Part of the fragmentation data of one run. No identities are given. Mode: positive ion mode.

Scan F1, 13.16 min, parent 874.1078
STRONG [over 50%]	874.0981
WEAK [up to 15%]	117.0926 141.1691 157.1220 166.1267 175.1368 177.1169 233.1802 258.0546 291.2141 369.2204 389.2432 447.2839 505.3156 506.3444 524.4967 556.3375 621.4164 673.4301 690.6401 717.4846 737.4987 798.3757 814.2079 814.8718 829.2252 853.6035 872.1948

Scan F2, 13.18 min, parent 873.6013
STRONG [over 50%]	873.5988
WEAK [up to 15%]	99.0836 108.0847 117.0893 137.1124 157.0917 157.1241 175.1345 176.1360 187.1241 215.1485 349.2472 407.2968 447.2916 505.3250 529.6597 563.3624 604.7195 630.7211 679.4487 689.6448 690.6362 737.4879 814.5290 814.8858 839.9482 852.5444 871.6111

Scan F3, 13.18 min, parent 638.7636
STRONG [over 50%]	638.7622
WEAK [up to 15%]	97.0740 108.0853 117.0937 137.1053 157.1007 175.1279 176.0581 187.0950 195.1505 227.0986 233.1767 313.2032 366.2207 389.2487 432.2624 440.2768 444.9200 505.3379 512.3617 545.3811 563.3846 598.9048 619.7137 621.4159

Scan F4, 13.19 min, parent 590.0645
STRONG [over 50%]	590.0615
MEDIUM [15 to 50%]	117.0926
WEAK [up to 15%]	137.1077 138.0882 159.1362 174.0622 175.1325 233.1760 251.0753 301.1529 305.2506 342.2368 370.9585 380.2479 389.2518 428.2701 433.2767 447.2915 448.2790 483.2362 505.3302 515.1314 563.3744 564.3916 565.8506 575.3920

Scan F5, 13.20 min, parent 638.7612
STRONG [over 50%]	638.7612
WEAK [up to 15%]	117.0887 175.1343 189.0491 195.1504 197.1125 233.1744 233.2397 249.1773 342.2072 357.2123 361.2165 380.7468 381.2479 398.2198 463.3054 471.1805 511.3261 521.3291 563.3760 568.6518 569.3117 603.3881 605.8700 621.4269 635.1520 635.4113 636.0200

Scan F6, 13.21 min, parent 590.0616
STRONG [over 50%]	590.0601
WEAK [up to 15%]	108.0851 175.1333 184.8892 186.1216 195.0837 233.1766 271.1451 314.1992 375.2373 389.2514 429.2777 433.2746 437.7622 438.3078 447.2930 466.2944 491.3052 505.3416 545.3538 559.0586 563.3842 579.3801 584.3343 586.0530 586.8835 588.1072 588.4012

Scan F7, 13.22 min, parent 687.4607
STRONG [over 50%]	687.4572
WEAK [up to 15%]	115.0753 117.0899 157.1232 268.8169 291.2072 331.2142 381.7260 395.2468 417.2955 433.2748 467.3092 497.8388 506.3507 540.3528 563.3805 611.3837 639.3823 643.4345 683.7881 684.4464 685.4284 685.9550

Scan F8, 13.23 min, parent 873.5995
STRONG [over 50%]	873.6003
WEAK [up to 15%]	117.0902 157.0968 157.1226 175.1340 186.1233 187.1240 233.1729 244.1704 389.2522 429.2813 447.2885 448.3010 505.3245 563.3748 621.4212 622.4105 622.4446 680.4655 737.4983 738.4979 793.5339 795.5372 815.2427 852.5632 854.5772 869.3459 871.6019

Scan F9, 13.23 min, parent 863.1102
STRONG [over 50%]	117.0924 157.1210 175.1323 186.1244 233.1738 389.2481 447.2920 505.3302 563.3749 679.4579 737.5001
MEDIUM [15 to 50%]	115.0756 177.1157 244.1632 255.1522 313.1962 331.2092 371.2352 487.3267 561.3574 564.3793 619.4044 621.4127 680.4603 735.4798 795.5234 796.5519 859.2304

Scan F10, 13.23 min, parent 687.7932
STRONG [over 50%]	687.7943
WEAK [up to 15%]	117.0890 133.0861 167.0657 172.1118 175.1352 186.1210 233.1694 234.1008 240.1564 261.1264 319.1706 320.8236 355.2555 402.2493 405.2102 435.2627 467.8027 487.3196 503.1284 561.3670 563.3730 584.8735 592.7119 605.4050 663.0944 685.9357 686.1948

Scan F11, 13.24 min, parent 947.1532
STRONG [over 50%]	947.1498
WEAK [up to 15%]	62.0620 154.1103 157.1046 175.1339 206.1381 212.1361 215.1519 285.1645 291.1474 296.1983 351.1412 391.2649 409.7521 449.2840 593.3956 651.0855 659.8851 751.8331 767.5180 781.5449 813.8637 843.5568 866.3792 926.9360 943.1151 944.6666 945.6308

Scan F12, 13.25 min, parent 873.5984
STRONG [over 50%]	873.5995
WEAK [up to 15%]	79.9057 117.0917 157.1225 175.1320 186.1217 244.1592 255.1567 264.1938 346.9583 381.2245 389.2453 390.2481 429.2720 447.2907 469.3207 505.3326 563.3763 621.4177 622.4193 677.4453 679.4585 737.5041 795.5369 814.5276 826.5283 853.5873 870.7761

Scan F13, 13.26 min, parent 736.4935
STRONG [over 50%]	736.4906
WEAK [up to 15%]	108.0857 115.0794 117.0915 144.0805 175.1331 177.1096 220.1467 274.1785 307.6790 395.2589 402.2374 435.9447 447.3043 465.2651 465.2963 480.2834 545.3425 563.3610 642.0526 649.0799 656.7346 672.4390 673.1152 712.4401 731.1213 733.4522 734.4453

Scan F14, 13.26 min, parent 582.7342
STRONG [over 50%]	380.2502 389.2510 438.7877 447.2923
MEDIUM [15 to 50%]	157.1167 175.1292 186.1208 233.1694 351.2295 361.2186 371.2374 379.2283 390.2527 409.7645 448.3022 458.8040 467.3130 467.8149 487.3073 496.3163 496.8116 505.3385 506.3396 525.8605 547.3567 554.3813 558.0198 563.3743

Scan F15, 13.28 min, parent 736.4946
STRONG [over 50%]	736.4865
WEAK [up to 15%]	115.0718 117.0906 133.0889 157.1241 175.1360 233.1793 333.1887 345.6989 388.2551 403.2397 409.2230 439.2584 490.3098 493.2730 561.3621 574.8669 580.8470 621.4197 679.4743 687.4811 687.7753 693.4498 695.5005 711.7971 733.9705 734.1969 734.4647

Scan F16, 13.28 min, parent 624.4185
STRONG [over 50%]	622.0285
MEDIUM [15 to 50%]	540.0059
WEAK [up to 15%]	393.9685 413.9735 415.9695 455.9865 475.9922 477.9897 541.0117 558.0161 624.4192

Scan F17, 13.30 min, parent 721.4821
STRONG [over 50%]	721.4819
MEDIUM [15 to 50%]	175.1330
WEAK [up to 15%]	117.0900 172.1115 274.1751 316.6876 373.2504 380.2375 388.2355 423.2412 432.3037 448.2989 463.2930 522.3702 536.3264 549.3683 551.3353 595.3678 605.8897 681.4640 694.6663 695.4550 698.9689 702.6780 706.4709 716.8452 717.9590 718.9659

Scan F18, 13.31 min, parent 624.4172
STRONG [over 50%]	622.0286
MEDIUM [15 to 50%]	540.0048
WEAK [up to 15%]	331.9532 351.9582 393.9684 413.9757 415.9702 455.9851 475.9934 477.9855 541.0051 558.0128 624.4192

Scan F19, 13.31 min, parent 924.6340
STRONG [over 50%]	924.6318
WEAK [up to 15%]	108.0849 117.0917 142.0712 157.0892 175.1062 175.1272 313.1947 371.2343 505.3091 543.3132 559.7931 613.2603 622.9333 646.7205 700.4746 736.8094 737.1660 737.8307 744.1420 748.7747 763.1269 770.1973 881.0681 920.9832 922.0330 922.1359 922.9803

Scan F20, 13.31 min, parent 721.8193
STRONG [over 50%]	721.8152
WEAK [up to 15%]	97.0655 115.0749 117.0908 124.0822 151.0888 175.1315 192.1291 233.8115 244.1621 308.2993 342.7377 363.1968 389.2634 421.2414 424.7646 432.2831 461.2926 462.2508 464.6758 592.3496 621.4023 668.4492 673.7554 678.6927 711.4226 713.9971 718.8568

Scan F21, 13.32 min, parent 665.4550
STRONG [over 50%]	622.0291 663.4464
MEDIUM [15 to 50%]	157.0992 186.1194 339.1768 371.2387 388.2419 395.2491 405.2456 409.2728 409.7696 417.2487 424.7632 431.2844 438.2820 438.7729 446.2886 447.2857 466.2914 475.2960 475.7932 526.3579 554.3724 582.8777 621.4135 663.0913 663.7728 663.9225

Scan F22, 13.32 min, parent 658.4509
STRONG [over 50%]	658.4438
MEDIUM [15 to 50%]	108.0881 166.1274 175.1335
WEAK [up to 15%]	117.0922 132.1029 137.1053 186.1239 208.1402 233.1728 273.1657 289.1608 291.2207 347.2035 361.2141 405.2460 429.2810 433.2940 447.2892 455.9610 468.3018 505.3306 562.3481 563.3727 607.4132 648.4425 656.2245 656.9282

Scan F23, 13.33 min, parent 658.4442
STRONG [over 50%]	658.4380
MEDIUM [15 to 50%]	117.0918
WEAK [up to 15%]	104.0838 108.0846 157.1266 175.1301 186.1216 215.1538 262.8496 291.2192 308.2516 313.1925 347.1967 361.2180 371.2299 375.2424 389.2473 409.7639 447.3002 505.3358 521.3248 540.3552 554.0161 563.3868 564.3738 580.3289 621.3926 653.1891

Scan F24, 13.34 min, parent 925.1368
STRONG [over 50%]	925.1304
WEAK [up to 15%]	108.0828 157.1060 175.1284 176.1373 177.1212 186.1134 210.1173 233.1722 254.1466 255.1502 337.0029 357.2762 447.2857 549.3509 563.3732 565.3487 700.4637 714.9596 800.1588 814.2095 829.0242 855.5928 898.6043 910.6297 922.0209 923.0468 923.6240

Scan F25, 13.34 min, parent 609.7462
STRONG [over 50%]	609.7430
WEAK [up to 15%]	108.0870 117.0926 137.1108 157.1231 175.1317 195.1559 224.1688 259.1576 380.2340 389.2506 398.9469 419.2736 429.2819 447.2858 448.2961 467.2993 490.8121 505.3258 511.3574 532.6913 556.7128 563.3600 564.3735 590.0610 606.4108 607.3780 608.0616

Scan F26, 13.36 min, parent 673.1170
STRONG [over 50%]	673.1144
WEAK [up to 15%]	194.1231 283.2612 332.2266 333.1813 357.2775 367.7112 388.7375 403.2388 406.2407 418.2734 447.2812 475.7925 491.3193 505.3344 554.3534 590.4938 630.8997 631.1634 632.1862 643.8890 655.9438 670.4602 670.9753 671.0458

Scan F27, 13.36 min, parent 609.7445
STRONG [over 50%]	609.7427
WEAK [up to 15%]	108.0877 117.0911 154.0830 155.0802 166.1254 175.1315 184.8813 231.0957 232.1073 313.1929 322.2091 371.2344 373.2503 379.2492 380.2428 397.7394 439.3000 447.2919 449.7394 458.7929 491.3527 496.8334 505.3343 545.8705 549.3628 551.6998 563.3687

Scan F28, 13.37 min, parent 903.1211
STRONG [over 50%]	903.1206
WEAK [up to 15%]	117.0931 137.1030 144.0707 157.1214 177.1141 233.1733 284.8115 348.2604 389.2474 447.2886 505.3373 563.3691 621.4161 643.4750 680.4443 695.4531 706.8093 737.4909 767.3055 795.8468 831.4958 848.5377 848.5771 854.6094 864.8036 868.5768 877.8157

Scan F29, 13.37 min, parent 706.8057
STRONG [over 50%]	706.8073
WEAK [up to 15%]	104.0838 115.0810 117.0953 175.1326 313.2791 319.1717 331.2059 410.2475 423.7682 433.2710 437.7413 451.2559 475.8186 493.3122 505.3298 549.3644 563.5060 584.3824 609.3778 667.6758 668.6764 679.5170 688.6627 703.1400 703.9620 704.7138 705.0854

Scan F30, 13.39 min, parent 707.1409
STRONG [over 50%]	707.1407
WEAK [up to 15%]	108.0877 117.0921 159.1187 175.1329 185.1109 233.1776 243.1574 244.1697 380.2494 389.2565 391.2303 417.7574 447.2872 467.3051 468.3058 489.3116 499.5591 505.3252 602.3700 609.3892 653.4349 676.7810 679.4489 703.9397 704.1298 704.4453 704.8640

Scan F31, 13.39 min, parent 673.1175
STRONG [over 50%]	673.1188
WEAK [up to 15%]	117.0896 166.1178 174.0752 186.1326 215.1408 275.2010 309.2695 313.1962 357.2735 358.2910 380.2423 389.2542 402.7444 403.2159 405.2425 409.2608 417.2429 438.2923 439.2822 446.2753 463.2895 476.2905 481.2303 488.3377 505.3584 670.9467 671.4327

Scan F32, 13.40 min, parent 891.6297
STRONG [over 50%]	99.0803 117.0922 157.1051 157.1222 175.1319 186.1224 389.2497 447.2926 505.3308 563.3718 621.4124 680.4603 795.5478
MEDIUM [15 to 50%]	215.1454 233.1732 235.1555 244.1579 255.1529 353.2202 487.3312 503.3112 564.3964 679.4586 735.4825 737.5088 833.8810 853.5786 854.5941

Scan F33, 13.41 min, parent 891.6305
STRONG [over 50%]	175.1341 389.2486 447.2908 505.3336 563.3741 621.4156 679.4588
MEDIUM [15 to 50%]	115.0753 117.0921 157.1025 157.1198 177.1191 186.1220 197.1126 206.1372 215.1398 233.1736 331.2042 371.2341 503.3219 619.4116 622.4247 680.4611 737.5005 738.4945 795.5410 853.5837 854.5806

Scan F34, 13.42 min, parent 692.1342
STRONG [over 50%]	692.1293
MEDIUM [15 to 50%]	175.1313 284.8117
WEAK [up to 15%]	108.0844 115.0770 117.0913 166.1265 215.1437 313.1965 380.2304 387.2480 389.2485 447.2853 449.2817 504.3224 508.3155 522.3295 623.3835 634.4504 667.5142 670.7833 679.4485 689.1935 689.3056 689.4725 689.6976 689.9434 690.4677

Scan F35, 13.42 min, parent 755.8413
STRONG [over 50%]	755.8364
MEDIUM [15 to 50%]	157.1245 184.0715 186.1230 233.1760
WEAK [up to 15%]	108.0849 117.0917 151.0937 174.0491 175.1308 367.2193 381.2131 401.2799 421.0768 432.8461 465.2651 468.3037 497.8168 518.3458 533.3533 554.8787 603.6190 661.4453 668.1211 681.0227 715.7102 752.1496 753.4806

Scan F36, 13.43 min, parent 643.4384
STRONG [over 50%]	643.4304
WEAK [up to 15%]	108.0858 117.0951 157.1206 166.1261 175.1325 195.1453 233.1752 237.2200 313.1958 326.1462 331.2147 374.7284 388.7524 389.2479 433.2843 438.2852 446.2727 447.2966 477.3070 505.3245 512.3303 563.3686 603.9467 621.4170 630.1790 640.0420 641.4110

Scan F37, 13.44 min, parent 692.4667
STRONG [over 50%]	692.4644
WEAK [up to 15%]	108.0881 115.0760 157.1213 175.1318 177.1098 186.1216 233.1770 263.2339 365.1931 389.2581 391.2243 395.2584 416.2555 438.2811 447.2843 467.3007 475.8024 505.3168 514.7294 563.3765 621.3994 622.4225 672.7742 679.4489 689.4739 689.6909 690.2059

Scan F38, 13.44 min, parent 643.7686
STRONG [over 50%]	643.7644
WEAK [up to 15%]	108.0854 117.0910 144.0731 175.1338 232.1256 233.1728 255.1630 313.1936 314.1887 331.2395 361.2167 380.2435 389.2540 409.7554 419.2601 434.2632 447.2647 453.2622 489.3804 505.3216 535.3469 623.4466 636.3867 637.8284 640.9295 641.9156 642.1660

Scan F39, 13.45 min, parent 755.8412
STRONG [over 50%]	755.8384
WEAK [up to 15%]	102.0675 108.0849 117.0903 175.1351 186.1250 202.1232 228.1525 232.1317 252.1139 313.1931 349.1767 410.2678 425.2539 435.7700 447.2891 454.7713 496.8448 541.3481 667.1234 668.1107 671.9434 688.4488 715.2260 716.4880 736.9930 752.7444 753.4958

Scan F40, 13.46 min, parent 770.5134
STRONG [over 50%]	770.5125
MEDIUM [15 to 50%]	195.0004 741.5004
WEAK [up to 15%]	131.0747 166.0870 175.1301 200.8999 202.1062 232.0983 316.1779 371.2422 409.2698 433.2417 442.2961 447.3034 489.9574 496.3126 525.3219 598.3935 632.9072 673.7709 684.4807 713.1412 723.7726 726.5005 730.9636 765.5482 766.2418

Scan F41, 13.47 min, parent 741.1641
STRONG [over 50%]	741.1617
WEAK [up to 15%]	117.0892 133.0882 175.1306 177.1206 218.1698 219.1350 233.1750 271.1595 305.1603 344.2169 389.2354 429.2692 430.2953 439.2940 493.2848 497.8105 569.3719 630.4565 648.4426 677.4440 692.8215 700.4459 716.1528 736.1237 737.5067 738.5083 738.8260

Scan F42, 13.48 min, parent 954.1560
STRONG [over 50%]	954.1581
WEAK [up to 15%]	108.0870 157.0935 175.1312 177.1214 184.8830 244.1702 282.2013 418.7973 490.3233 503.0124 513.3445 553.6653 679.4536 680.4548 703.1427 740.8181 741.8422 789.5326 815.5624 839.5609 874.0833 874.6411 885.0663 898.1280 898.2771 912.4391 914.5986

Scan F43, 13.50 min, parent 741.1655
STRONG [over 50%]	741.1632
WEAK [up to 15%]	157.1224 186.1257 233.1683 342.1227 351.2180 389.2478 431.6628 439.2654 447.3002 461.2882 469.3078 503.3073 519.3389 526.3809 538.3427 563.3757 563.9635 577.3846 636.3953 677.7767 679.4570 685.4445 707.9478 721.2693 738.4904 738.8005 739.5363

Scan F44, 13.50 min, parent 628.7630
STRONG [over 50%]	628.7562
WEAK [up to 15%]	108.0835 117.0916 157.1219 166.1264 174.0701 175.1337 190.8980 195.1444 195.8072 331.2087 375.2369 409.2642 433.2729 447.2904 448.3050 487.8342 491.3154 505.3358 524.3510 563.3716 564.3825 609.4067 609.7416 621.4144 622.4202 625.4012 625.7480

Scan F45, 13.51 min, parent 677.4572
STRONG [over 50%]	677.4541
WEAK [up to 15%]	117.0912 118.0951 137.1039 166.1308 224.1720 233.1784 247.8253 251.0470 255.1557 273.1842 283.1583 284.1638 291.2162 344.8004 347.2067 357.2764 358.2683 389.2435 415.2574 447.2806 477.2937 487.3236 508.5075 561.3448 609.7358 624.7627 635.1575

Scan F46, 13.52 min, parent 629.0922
STRONG [over 50%]	629.0896
WEAK [up to 15%]	97.0645 108.0855 117.0915 137.1088 157.1190 175.1351 186.1271 192.9022 233.1732 371.2409 380.7451 433.2736 447.2910 448.2929 467.2934 467.8088 491.3182 496.3330 503.3173 505.3264 506.3354 549.3547 563.3752 621.4178

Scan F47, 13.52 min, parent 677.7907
STRONG [over 50%]	677.7855
WEAK [up to 15%]	108.0840 115.0774 117.0886 175.1291 215.1424 233.1744 284.8064 321.2086 331.2067 357.2772 361.2152 387.2440 389.2457 401.2758 489.3320 505.3297 549.3694 561.3746 563.3334 596.4040 621.4183 624.0662 674.6339 675.4325 675.7082

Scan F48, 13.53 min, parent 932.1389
STRONG [over 50%]	932.1405
WEAK [up to 15%]	117.0946 157.1042 157.1229 167.1325 175.1299 187.1331 215.1432 304.8404 339.6937 427.1715 465.2980 563.3881 567.4045 581.2644 619.2332 621.4286 622.4131 692.7950 731.9823 737.5029 741.1915 770.5286 823.5669 853.6049 903.5747 912.6534 926.5117

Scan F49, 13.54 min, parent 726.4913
STRONG [over 50%]	726.4888
WEAK [up to 15%]	109.0679 117.0909 175.1377 177.1149 196.1387 233.1731 410.2651 467.3013 482.3047 505.3280 507.0060 525.3676 527.8063 532.3425 554.3864 584.3922 621.4175 644.0862 652.1217 665.4281 668.4605 674.1273 677.7943 682.4261 682.7011 707.1631 723.4932

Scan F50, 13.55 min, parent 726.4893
STRONG [over 50%]	726.4849
WEAK [up to 15%]	99.0833 115.0755 117.0936 141.0648 157.1215 175.1364 186.1206 342.2257 346.1876 353.0307 393.8396 493.2889 526.0931 566.6131 609.3803 612.4177 622.4213 663.1251 677.7701 681.4497 681.6304 681.7551 681.9387 707.1483 724.2193 724.7553

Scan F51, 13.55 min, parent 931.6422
STRONG [over 50%]	931.6434
WEAK [up to 15%]	117.0908 142.9431 157.0940 181.1032 228.8866 233.1701 251.1974 273.1743 274.1817 284.8116 389.2511 483.2581 489.3452 582.0516 615.8801 621.4099 679.4565 707.9847 737.4775 775.1872 789.8958 799.8609 825.1726 911.6173 923.9450 929.3854 929.6506

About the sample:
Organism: Homo sapiens
MS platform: maXis
Method: aqueous extract, maXis
Material: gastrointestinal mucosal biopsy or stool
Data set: Human dataset
